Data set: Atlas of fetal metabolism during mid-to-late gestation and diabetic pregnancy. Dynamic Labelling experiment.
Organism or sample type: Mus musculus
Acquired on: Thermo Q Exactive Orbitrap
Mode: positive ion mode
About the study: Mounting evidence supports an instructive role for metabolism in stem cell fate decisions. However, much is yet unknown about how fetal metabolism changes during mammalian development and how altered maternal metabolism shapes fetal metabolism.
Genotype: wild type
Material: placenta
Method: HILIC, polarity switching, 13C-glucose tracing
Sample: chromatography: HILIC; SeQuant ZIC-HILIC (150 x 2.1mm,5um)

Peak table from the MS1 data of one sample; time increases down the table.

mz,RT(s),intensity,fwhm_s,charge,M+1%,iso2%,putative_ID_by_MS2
123.0553,162,3.2e7,16,1,7,-,
118.0864,162,2.6e5,30,-,-,-,C5H12NO2+
170.1173,172,8.7e6,49,1,10,-,C9H16NO2+
142.1225,172,2.1e6,56,1,8,-,C8H16NO+
124.1121,172,1.7e6,14,1,8,-,C8H14N+
188.1279,172,1.4e6,49,1,9,-,
153.0657,172,1.1e6,20,1,7,-,
125.0960,172,7.4e5,23,1,7,-,
152.1068,172,5.9e5,46,1,10,-,
210.1103,172,5.2e5,68,-,-,-,
107.0858,172,4.4e5,27,1,10,-,C8H11+
118.0653,172,2.6e5,36,-,-,-,
202.1799,172,2.5e5,14,1,12,-,
246.1695,175,8.7e5,33,1,13,-,
204.1228,179,5.5e5,30,1,9,-,C9H18NO4+
139.0752,179,5.2e5,10,1,13,-,
158.1174,179,2.8e5,33,1,10,-,
234.1332,182,8.0e5,26,1,10,-,
128.1069,182,7.0e5,10,-,-,-,
138.0912,182,2.0e5,10,-,-,-,
156.1018,192,4.0e6,29,1,9,-,C8H14NO2+
139.0752,192,1.3e6,26,1,9,-,
174.1123,192,1.2e6,29,1,8,-,
128.1070,192,1.0e6,22,1,8,-,
110.0967,192,5.1e5,29,1,8,-,
111.0807,192,4.1e5,29,1,9,-,
196.0941,192,3.1e5,29,1,9,-,
138.0912,192,2.7e5,13,1,10,-,
232.1540,195,1.1e6,29,1,12,2,C11H22NO4+
88.0220,208,2.8e5,9,1,4,5,
134.0270,211,1.5e6,19,1,5,-,
79.0218,211,1.1e6,42,1,3,-,
191.0483,211,6.4e5,26,1,7,5,C6H11N2O3S+
276.1801,211,6.1e5,35,1,13,-,CAR 6:0;O; C13H25NO5 [M+H]+
268.1035,211,2.6e5,22,1,11,-,
220.1176,214,1.8e6,29,1,9,1,pantothenic acid; C9H17NO5 [M+H]+
113.1156,214,4.8e5,58,-,-,-,
184.0967,214,2.2e5,29,1,11,-,C9H14NO3+
242.0994,214,2.1e5,29,1,10,-,
136.0617,224,5.4e5,16,1,5,-,C5H6N5+
118.0864,227,2.7e5,61,-,-,-,
114.0663,233,3.0e6,19,1,4,-,
142.0862,233,1.1e6,22,1,7,-,C7H12NO2+
125.0597,233,6.7e5,26,1,6,-,C7H9O2+
218.1384,236,1.9e6,25,1,13,1,
166.0724,236,3.8e5,23,1,6,11,
114.0915,236,3.3e5,77,-,-,-,
158.1174,240,1.7e7,22,1,9,-,C8H16NO2+
318.1904,240,2.1e5,29,1,18,-,
120.0809,243,1.1e7,16,1,9,-,C8H10N+
166.0861,243,9.4e6,16,1,10,-,C9H11NO2 [M+H]+
103.0545,243,5.7e5,16,1,8,-,
141.0657,243,4.5e5,19,1,8,-,
118.0653,243,2.2e5,19,1,8,22,
114.0552,243,2.1e5,23,1,6,-,
149.0596,243,2.0e5,19,1,11,-,
212.0948,246,1.0e7,94,1,7,4,C7H18NO4S+
294.1540,249,2.8e5,22,1,16,4,
88.0762,249,2.1e5,23,1,5,-,
255.0905,252,1.7e6,19,1,10,4,
144.1014,256,6.0e6,13,-,-,-,
137.0457,259,2.2e7,16,1,6,-,
104.0709,259,3.2e5,149,-,-,-,C4H10NO2+
138.0428,259,3.1e5,13,-,-,-,
79.0217,262,9.8e5,30,-,-,-,
159.0275,262,8.9e5,20,1,6,-,
112.0507,262,6.9e5,20,1,4,-,
113.1156,262,4.3e5,94,-,-,-,
178.0860,262,2.8e5,23,1,13,-,
144.1017,265,5.1e7,17,1,8,-,
262.1643,265,2.4e6,23,1,12,1,CAR 5:0;O; C12H23NO5 [M+H]+
145.0990,265,1.9e5,17,-,-,-,
144.0971,269,2.4e5,17,-,-,-,
132.1018,272,8.6e6,20,1,8,-,
86.0968,272,3.9e6,10,1,5,-,
209.0916,272,8.9e5,16,1,12,-,Kynurenine; C10H12N2O3 [M+H]+
192.0652,272,4.7e5,16,1,10,-,C10H10NO3+
231.0735,272,2.0e5,16,-,-,-,
186.0871,276,2.0e5,13,-,-,-,
204.1227,279,7.7e7,16,1,10,5,C9H18NO4+
162.0758,279,8.4e6,13,1,6,-,Glutamic acid gamma methyl ester; C6H11NO4 [M+H]+
86.0969,279,3.1e6,26,1,6,-,
130.0498,279,1.9e6,13,-,-,-,
116.0708,279,1.6e6,13,-,-,-,
79.0217,279,1.3e6,38,-,-,-,
145.0493,279,1.1e6,13,-,-,-,
186.1122,279,5.6e5,13,-,-,-,C9H16NO3+
84.0449,279,3.7e5,10,-,-,-,
219.0972,279,2.5e5,10,-,-,-,
205.1205,279,2.4e5,16,-,-,-,
118.0780,285,6.7e5,21,-,-,-,
118.0988,285,4.2e5,25,-,-,-,
118.1029,285,2.8e5,22,-,-,-,
303.1906,285,2.0e5,12,-,-,-,
118.0897,288,4.1e6,22,1,6,79,
321.2013,288,1.4e6,16,-,-,-,C14H29N2O6+
118.0932,288,1.0e6,22,-,-,-,
118.0729,288,5.7e5,25,-,-,-,
235.1752,288,2.8e5,12,-,-,-,
118.0863,291,7.6e8,25,1,0,-,
